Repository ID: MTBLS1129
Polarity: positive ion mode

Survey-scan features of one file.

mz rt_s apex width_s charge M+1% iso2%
472.241 123 6.4e3 2 1 22 -
438.738 123 3.9e3 2 - - -
236.986 123 3.0e3 5 - - -
411.196 124 3.8e3 2 2 43 -
244.165 124 2.8e3 3 - - -
490.202 124 3.7e3 3 2 49 -
324.680 124 3.4e3 3 2 40 -
275.987 124 3.0e3 5 - - -
479.213 124 2.9e3 2 - - -
361.207 124 2.8e3 2 2 48 -
186.035 124 2.7e3 33 - - -
118.122 124 6.9e3 22 1 9 -
389.182 124 3.9e3 2 2 40 -
295.129 124 2.6e3 2 - - -
547.223 125 4.0e3 2 2 53 -
425.724 125 3.4e3 2 - - -
558.214 125 2.8e3 2 2 56 -
289.828 125 1.3e4 2 3 43 -
453.212 125 5.1e3 2 2 44 -
345.114 125 4.3e3 2 2 32 -
360.201 125 3.8e3 3 - - -
318.165 125 3.0e3 2 - - -
241.995 125 2.9e3 6 - - -
173.929 125 2.7e3 17 - - -
236.073 125 5.4e3 3 - - -
651.281 125 3.5e3 2 - - -
354.208 125 3.1e3 3 2 32 -
486.222 126 5.2e3 2 2 43 -
497.211 126 4.1e3 2 2 48 -
427.141 126 3.4e3 2 1 26 -
316.683 126 3.0e3 2 2 38 -
806.425 126 2.6e3 2 - - -
422.690 126 8.6e3 2 2 46 -
510.254 126 6.3e3 2 2 57 -
598.273 126 4.8e3 2 2 62 -
440.218 126 4.7e3 2 - - -
302.197 126 2.5e3 2 - - -
521.286 126 8.5e3 2 2 53 -
554.257 126 5.9e3 2 2 52 -
360.513 126 3.0e3 2 - - -
